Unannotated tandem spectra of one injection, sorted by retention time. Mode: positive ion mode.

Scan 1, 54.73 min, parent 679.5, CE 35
#mz	RA %
367.4	42
423.4	45
545.5	12
567.3	19
577.6	9
605.5	9
616.7	13
619.4	18
621.5	9
623.1	21
633.6	23
643.4	15
660.4	37
661.5	100

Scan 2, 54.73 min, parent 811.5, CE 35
#mz	RA %
315.4	5
519.4	100
520.4	37
533.4	38
534.4	14

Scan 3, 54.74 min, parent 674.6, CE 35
#mz	RA %
283.3	14
349.3	28
382.2	12
576.4	18
586.7	25
589.7	30
614.7	13
616.0	24
628.5	20
629.4	16
639.8	16
642.4	32
656.6	100
657.6	55

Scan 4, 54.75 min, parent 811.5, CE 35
#mz	RA %
315.2	4
519.4	100
520.5	21
533.4	34
534.4	8

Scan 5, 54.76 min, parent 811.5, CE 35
#mz	RA %
315.3	6
519.4	100
520.4	44
533.4	39
534.4	17

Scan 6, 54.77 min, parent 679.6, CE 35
#mz	RA %
324.9	15
348.3	10
351.4	14
367.4	24
417.5	12
423.4	23
593.4	11
605.5	13
619.6	30
623.0	21
623.7	11
633.3	15
660.9	44
661.5	100

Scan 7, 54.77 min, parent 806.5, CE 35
#mz	RA %
335.4	11
521.5	19
526.4	12
551.4	16
575.4	11
623.5	16
665.4	13
703.4	16
745.5	14
746.5	21
747.6	100
787.6	13
788.8	20
789.5	17

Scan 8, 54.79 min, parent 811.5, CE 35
#mz	RA %
315.3	5
519.4	100
520.4	23
533.4	47
534.4	11

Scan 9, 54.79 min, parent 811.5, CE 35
#mz	RA %
315.3	6
519.4	100
520.4	36
533.4	43
534.4	15

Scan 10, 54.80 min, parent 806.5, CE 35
#mz	RA %
497.4	14
521.6	10
522.3	12
526.5	11
573.6	10
632.7	10
665.7	18
676.4	12
704.6	12
746.1	25
747.4	100
771.6	12
787.6	17
788.7	14

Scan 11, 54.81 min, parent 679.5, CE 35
#mz	RA %
367.3	28
423.5	19
463.5	10
481.5	11
489.4	12
567.3	10
575.6	14
605.5	22
623.2	18
633.5	19
642.9	10
660.6	63
661.5	100
662.6	11

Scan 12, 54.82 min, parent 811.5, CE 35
#mz	RA %
315.3	6
519.4	100
520.4	24
533.4	53
534.4	12

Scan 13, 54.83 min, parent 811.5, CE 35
#mz	RA %
315.2	6
519.4	100
520.4	37
533.4	48
534.4	19

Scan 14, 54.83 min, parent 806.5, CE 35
#mz	RA %
521.3	16
525.4	13
550.4	18
551.4	21
563.4	14
574.8	14
623.5	17
717.3	16
743.4	17
746.4	91
747.5	100
760.3	16
787.8	38
788.8	36

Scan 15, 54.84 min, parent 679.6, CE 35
#mz	RA %
367.5	41
423.3	43
521.6	12
567.4	13
573.5	11
591.8	11
605.4	15
619.0	15
619.7	17
623.3	33
633.5	18
643.5	15
661.4	100
662.4	16

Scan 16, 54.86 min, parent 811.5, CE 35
#mz	RA %
315.3	6
519.4	100
520.4	23
533.4	66
534.4	14

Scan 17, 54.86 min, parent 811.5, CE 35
#mz	RA %
315.3	5
519.4	100
520.4	29
533.4	62
534.4	20

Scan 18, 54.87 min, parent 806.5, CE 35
#mz	RA %
522.4	9
551.3	15
602.2	6
623.6	14
665.5	9
732.4	6
743.6	12
746.0	16
747.3	100
748.1	6
760.0	6
761.2	8
787.7	17
788.7	24

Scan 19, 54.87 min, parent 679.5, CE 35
#mz	RA %
367.3	20
409.4	17
423.5	18
425.4	9
491.7	8
549.4	10
593.4	10
623.2	20
632.6	8
634.7	8
642.8	9
643.6	8
660.7	31
661.5	100

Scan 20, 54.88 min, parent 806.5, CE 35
#mz	RA %
333.3	36
479.5	38
497.5	62
551.5	100
577.5	25
719.9	25
733.5	22
746.0	24
746.9	24
747.8	49
748.6	59
761.5	79
763.4	22
789.5	83

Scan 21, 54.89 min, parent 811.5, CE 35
#mz	RA %
315.4	4
519.4	100
520.4	24
533.4	73
534.4	19

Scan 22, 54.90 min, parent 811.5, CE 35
#mz	RA %
315.3	4
519.4	100
520.4	33
533.4	72
534.5	25

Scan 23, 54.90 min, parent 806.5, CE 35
#mz	RA %
380.5	17
497.5	19
511.0	15
521.4	22
551.4	14
622.6	13
623.6	22
692.6	14
743.0	18
745.6	22
746.6	64
747.4	100
748.4	16
788.5	29

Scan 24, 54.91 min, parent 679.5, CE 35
#mz	RA %
359.3	15
367.4	33
423.2	45
447.5	18
489.0	13
588.9	14
605.4	40
608.1	12
618.8	14
619.5	13
623.4	27
633.1	23
660.9	71
661.6	100

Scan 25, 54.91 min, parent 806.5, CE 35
#mz	RA %
333.4	25
351.6	34
443.5	23
497.5	40
516.1	19
539.6	22
551.4	100
552.4	28
632.2	31
747.3	84
748.4	73
761.5	52
771.6	29
789.8	89

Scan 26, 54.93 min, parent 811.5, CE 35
#mz	RA %
315.2	5
519.4	100
520.4	21
533.4	71
534.4	19

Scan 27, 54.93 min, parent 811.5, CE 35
#mz	RA %
315.3	5
519.5	100
520.4	32
533.3	64
534.4	26

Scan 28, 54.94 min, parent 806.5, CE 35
#mz	RA %
495.5	13
497.2	15
521.5	16
526.4	20
551.4	33
623.7	23
732.6	13
745.9	18
747.3	100
760.6	17
761.7	13
787.5	17
788.6	55
789.7	17

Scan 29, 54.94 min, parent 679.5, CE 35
#mz	RA %
365.2	11
367.2	18
423.4	29
447.7	16
605.3	25
615.4	23
618.0	11
619.4	17
623.3	30
633.6	13
634.4	12
660.6	32
661.6	100
662.4	25

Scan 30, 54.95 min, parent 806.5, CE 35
#mz	RA %
467.5	16
497.4	41
539.5	14
545.4	19
551.5	100
645.6	33
659.8	14
691.3	14
715.8	15
747.5	74
748.5	53
761.3	68
788.7	17
789.8	68

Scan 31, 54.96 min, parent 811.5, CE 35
#mz	RA %
315.3	5
519.4	100
520.4	24
533.4	64
534.5	16

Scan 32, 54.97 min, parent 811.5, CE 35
#mz	RA %
315.3	5
519.4	100
520.4	28
533.4	61
534.4	19

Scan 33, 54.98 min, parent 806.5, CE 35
#mz	RA %
333.3	7
495.4	7
496.6	15
549.7	7
551.3	23
623.6	14
665.4	8
719.6	9
721.2	8
725.6	8
747.5	100
771.1	12
788.0	27
788.7	36

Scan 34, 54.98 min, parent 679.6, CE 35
#mz	RA %
367.4	14
409.4	8
423.4	29
533.4	8
593.3	10
605.4	15
619.3	16
621.2	13
623.5	9
633.6	21
643.6	8
660.5	37
661.5	100
662.4	11

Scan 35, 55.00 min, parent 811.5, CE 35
#mz	RA %
315.3	4
519.4	100
520.4	27
533.4	61
534.3	12

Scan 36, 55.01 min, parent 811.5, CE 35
#mz	RA %
315.3	5
519.4	100
520.4	45
533.3	56
534.3	31

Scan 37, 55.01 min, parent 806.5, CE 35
#mz	RA %
333.4	9
335.3	7
437.5	9
469.1	9
497.5	10
551.5	17
577.4	8
623.6	19
704.8	8
743.4	9
747.4	100
787.6	16
788.5	26
789.3	11

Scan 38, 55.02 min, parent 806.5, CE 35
#mz	RA %
333.1	9
367.5	9
497.5	37
501.5	10
540.6	9
551.4	100
553.8	12
677.4	9
713.2	10
733.6	9
747.6	25
748.5	32
761.6	33
789.6	31

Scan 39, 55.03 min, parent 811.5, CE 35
#mz	RA %
315.3	5
519.4	100
533.4	70

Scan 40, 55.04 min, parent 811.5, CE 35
#mz	RA %
315.3	6
519.4	100
520.4	29
533.4	70
534.4	23

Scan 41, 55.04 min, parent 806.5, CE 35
#mz	RA %
495.4	19
551.4	56
561.0	14
623.6	18
665.7	25
673.7	16
688.9	14
709.2	15
711.6	16
746.7	56
747.6	100
761.7	14
788.7	50
789.6	22

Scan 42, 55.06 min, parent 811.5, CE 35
#mz	RA %
315.4	5
519.4	100
520.5	4
533.4	80

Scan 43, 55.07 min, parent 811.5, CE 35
#mz	RA %
315.3	4
519.4	100
520.4	32
533.4	89
534.4	28

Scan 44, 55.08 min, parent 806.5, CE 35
#mz	RA %
497.5	19
517.4	11
522.5	16
535.2	20
551.4	59
552.5	11
623.4	17
660.7	12
665.5	11
678.6	11
746.5	63
747.4	100
787.6	12
788.5	33

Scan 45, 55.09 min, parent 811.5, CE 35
#mz	RA %
519.4	100
520.4	5
533.3	91
534.4	5

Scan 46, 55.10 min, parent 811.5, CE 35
#mz	RA %
315.3	5
519.4	100
520.4	28
533.4	99
534.4	32

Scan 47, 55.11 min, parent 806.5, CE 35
#mz	RA %
497.4	26
526.4	25
549.2	15
551.4	93
552.4	23
623.5	41
632.8	14
665.7	30
745.8	31
746.7	47
747.5	100
759.7	15
788.6	52
789.4	26

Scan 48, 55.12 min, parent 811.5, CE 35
#mz	RA %
315.3	4
519.4	85
533.4	100
534.4	6

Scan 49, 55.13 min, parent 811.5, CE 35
#mz	RA %
519.4	78
520.4	36
533.4	100
534.4	47

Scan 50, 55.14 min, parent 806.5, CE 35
#mz	RA %
333.4	34
443.4	19
497.5	24
539.3	25
551.3	84
622.3	17
665.5	38
734.7	16
746.4	77
747.5	100
760.3	22
761.6	21
787.6	42
788.7	49

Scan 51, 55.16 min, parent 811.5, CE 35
#mz	RA %
519.4	71
533.4	100
534.4	4

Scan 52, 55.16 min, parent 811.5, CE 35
#mz	RA %
519.4	68
520.5	26
533.4	100
534.4	38

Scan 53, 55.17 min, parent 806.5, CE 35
#mz	RA %
333.2	13
497.3	24
551.5	69
552.3	17
576.8	16
665.5	14
745.7	20
746.6	42
747.5	100
760.5	14
762.6	14
787.6	44
788.6	28
789.4	14

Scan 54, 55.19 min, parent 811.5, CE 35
#mz	RA %
519.4	68
533.4	100

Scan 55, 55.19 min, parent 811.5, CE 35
#mz	RA %
519.4	68
520.4	18
533.4	100
534.4	30

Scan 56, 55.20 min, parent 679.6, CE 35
#mz	RA %
349.4	11
350.4	14
367.3	28
406.7	11
408.5	17
423.2	26
593.4	16
605.3	12
616.3	11
619.6	12
623.4	16
633.1	12
660.6	74
661.6	100

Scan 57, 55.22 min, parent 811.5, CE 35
#mz	RA %
519.4	66
533.4	100
534.3	5

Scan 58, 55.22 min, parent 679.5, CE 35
#mz	RA %
350.4	15
351.2	12
367.3	28
408.4	12
409.5	16
422.2	13
423.4	29
605.4	25
615.7	15
619.7	11
623.2	11
647.3	24
660.6	93
661.5	100

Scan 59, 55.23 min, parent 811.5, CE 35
#mz	RA %
519.4	69
520.4	28
533.4	100
534.4	41

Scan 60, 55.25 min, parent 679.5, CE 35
#mz	RA %
323.3	8
349.4	14
350.4	10
367.3	19
408.6	13
423.4	29
605.4	13
615.5	11
619.3	19
623.3	17
633.5	12
660.0	8
660.8	76
661.7	100

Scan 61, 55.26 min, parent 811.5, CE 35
#mz	RA %
519.4	78
533.4	100

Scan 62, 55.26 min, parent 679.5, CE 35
#mz	RA %
311.5	10
332.6	15
349.5	12
350.3	26
351.5	12
386.1	10
407.4	10
408.5	21
409.5	16
594.9	10
620.0	15
636.5	9
661.6	74
662.6	100

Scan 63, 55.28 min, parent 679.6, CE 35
#mz	RA %
347.3	12
349.5	22
350.5	16
351.4	17
407.5	11
408.3	21
409.3	10
423.5	39
505.4	13
616.5	13
619.5	21
647.5	14
660.7	64
661.5	100

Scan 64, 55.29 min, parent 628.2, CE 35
#mz	RA %
191.1	9
207.1	18
223.1	28
267.2	13
281.2	7
349.3	43
350.3	9
355.0	46
371.0	100
429.1	7
445.0	35
592.7	32
609.6	28
610.4	20

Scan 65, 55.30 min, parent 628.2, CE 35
#mz	RA %
223.1	31
349.2	56
355.2	28
356.3	65
371.1	60
372.0	91
446.1	28
497.3	29
555.0	27
571.5	57
583.5	50
593.7	88
610.5	79
611.3	100

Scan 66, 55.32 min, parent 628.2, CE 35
#mz	RA %
191.0	6
207.0	14
223.1	27
267.2	12
349.4	29
355.2	45
371.0	100
429.2	7
444.5	9
445.1	38
497.4	6
592.7	36
609.5	22
610.3	19

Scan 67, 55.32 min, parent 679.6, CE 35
#mz	RA %
330.5	8
349.4	17
350.4	18
351.4	8
367.4	12
407.4	9
423.3	14
591.5	8
593.4	9
616.6	11
623.1	8
633.4	13
660.7	100
661.7	100

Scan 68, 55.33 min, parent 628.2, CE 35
#mz	RA %
223.2	26
349.3	25
356.1	42
371.1	45
372.0	69
383.3	23
444.9	23
446.0	47
571.6	22
583.6	27
593.7	58
597.2	20
610.8	100
611.5	100

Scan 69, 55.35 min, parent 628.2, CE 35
#mz	RA %
207.1	14
223.1	33
281.2	8
349.4	38
350.3	7
355.1	39
370.9	100
445.0	40
569.5	6
583.2	7
592.7	32
609.1	8
610.0	37
610.7	14

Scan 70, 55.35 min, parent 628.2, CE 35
#mz	RA %
223.1	28
349.2	23
355.0	34
356.1	39
367.3	18
371.1	55
372.0	100
516.4	24
567.6	20
583.6	19
593.5	42
597.3	24
610.7	65
611.4	71

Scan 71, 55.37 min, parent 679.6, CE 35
#mz	RA %
331.4	9
349.3	21
350.4	8
367.4	12
407.4	10
408.4	14
409.5	11
423.3	22
615.3	16
616.7	9
623.3	11
633.8	11
660.7	98
661.7	100

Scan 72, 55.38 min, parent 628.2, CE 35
#mz	RA %
207.0	13
223.1	35
224.9	5
240.9	7
267.1	15
349.4	20
355.2	35
371.1	100
429.1	5
445.0	45
591.7	8
592.8	26
609.5	20
610.4	28

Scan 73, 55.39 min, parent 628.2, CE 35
#mz	RA %
224.1	27
267.7	28
350.4	32
355.1	42
356.1	45
370.9	52
372.1	93
445.9	33
499.4	27
516.4	38
583.4	26
593.8	87
610.8	85
611.5	100

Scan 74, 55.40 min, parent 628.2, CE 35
#mz	RA %
223.2	37
267.3	29
355.2	38
356.3	32
357.1	51
371.0	61
372.3	46
373.1	75
447.1	33
585.4	36
594.7	100
597.5	54
611.4	96
612.5	86

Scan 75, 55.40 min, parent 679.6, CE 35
#mz	RA %
348.4	14
349.3	14
350.5	15
367.3	13
407.4	13
408.5	11
409.5	11
423.4	17
615.5	12
616.8	14
619.5	10
623.1	16
660.8	100
661.7	75

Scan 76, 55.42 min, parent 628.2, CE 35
#mz	RA %
191.1	5
207.1	14
223.1	36
240.6	5
267.1	5
355.1	31
371.0	100
388.7	4
445.0	36
592.7	37
610.3	6

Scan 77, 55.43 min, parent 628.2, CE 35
#mz	RA %
223.1	20
350.4	25
355.1	32
370.8	34
372.1	43
445.3	21
446.0	22
516.4	17
571.6	22
583.6	28
593.0	17
593.8	41
610.6	53
611.6	100

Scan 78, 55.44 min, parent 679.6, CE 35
#mz	RA %
348.2	10
349.4	8
350.4	6
367.4	15
408.4	9
409.4	7
423.3	14
605.6	9
615.6	13
616.5	8
619.6	12
623.3	10
660.6	56
661.6	100

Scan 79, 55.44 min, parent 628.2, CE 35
#mz	RA %
293.4	25
357.2	32
371.2	44
372.0	47
373.2	47
397.4	22
541.4	22
571.5	21
586.6	27
593.7	23
594.8	34
597.5	28
611.7	100
612.6	67

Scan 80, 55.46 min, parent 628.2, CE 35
#mz	RA %
191.1	4
207.1	17
223.1	36
240.7	8
267.2	6
297.0	5
355.1	36
371.0	100
388.9	5
445.0	40
592.2	8
593.0	33
609.3	12
610.4	10

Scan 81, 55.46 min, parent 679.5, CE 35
#mz	RA %
330.2	7
333.3	9
349.3	12
367.3	16
393.4	6
409.5	9
423.4	16
584.5	11
605.3	7
616.4	18
623.4	21
633.4	8
660.8	80
661.7	100

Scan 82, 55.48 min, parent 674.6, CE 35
#mz	RA %
348.4	20
349.2	19
406.2	16
514.9	13
611.4	14
613.6	16
614.6	24
615.5	17
616.4	16
628.8	20
629.9	15
639.4	27
656.7	100
657.7	15

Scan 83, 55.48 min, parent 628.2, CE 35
#mz	RA %
311.2	25
356.0	20
371.0	32
372.1	36
445.8	25
516.3	38
542.5	21
555.2	23
565.4	26
571.6	24
583.5	51
593.7	33
610.6	86
611.5	100

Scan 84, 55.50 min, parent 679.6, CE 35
#mz	RA %
349.3	18
407.4	26
423.3	22
583.5	17
614.7	20
615.6	33
616.9	19
621.5	19
631.7	30
643.3	30
659.6	85
660.7	100
661.6	88
662.6	67

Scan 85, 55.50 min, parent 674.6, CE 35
#mz	RA %
280.4	11
347.5	16
349.3	28
405.7	14
586.8	16
611.6	20
615.4	16
616.7	26
628.4	17
630.4	21
639.2	33
655.8	33
656.7	100
657.6	20

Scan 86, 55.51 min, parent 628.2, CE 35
#mz	RA %
223.0	25
251.2	15
349.3	76
350.3	18
354.7	16
355.3	44
371.0	100
393.0	16
445.0	24
497.1	23
592.7	37
609.4	61
610.4	71
611.2	17

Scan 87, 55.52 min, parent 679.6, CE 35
#mz	RA %
350.5	16
351.4	32
408.5	26
409.4	15
410.5	19
423.5	19
576.3	11
599.2	13
616.9	15
634.9	18
635.7	14
649.4	15
661.6	98
662.6	100

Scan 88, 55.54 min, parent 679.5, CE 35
#mz	RA %
349.3	32
408.3	26
547.5	21
583.6	22
615.4	44
616.9	37
623.4	25
633.6	21
643.3	48
644.4	26
659.4	77
660.7	90
661.6	100
662.6	99

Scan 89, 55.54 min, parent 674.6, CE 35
#mz	RA %
347.6	12
349.2	16
404.6	11
576.5	14
587.4	13
613.6	10
614.7	18
616.7	16
629.0	15
629.8	16
638.6	13
639.3	14
656.6	100
657.6	21

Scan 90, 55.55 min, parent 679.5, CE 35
#mz	RA %
331.1	21
349.3	28
350.5	16
409.5	18
413.2	14
423.5	24
506.5	14
595.3	11
617.6	17
620.6	16
624.2	12
635.0	13
661.8	100
662.7	75

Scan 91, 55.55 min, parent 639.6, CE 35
#mz	RA %
205.2	9
219.1	8
283.4	14
311.4	12
369.4	7
387.2	56
389.3	100
405.0	11
406.2	9
406.9	94
430.2	7
579.3	44
580.5	10
621.5	25

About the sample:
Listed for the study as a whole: Medicago truncatula, blank sample
Instrument: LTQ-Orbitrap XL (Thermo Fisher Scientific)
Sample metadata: cultivar: Jemalong A17; tissue: shoot; treatment: 15N-labeled
Title: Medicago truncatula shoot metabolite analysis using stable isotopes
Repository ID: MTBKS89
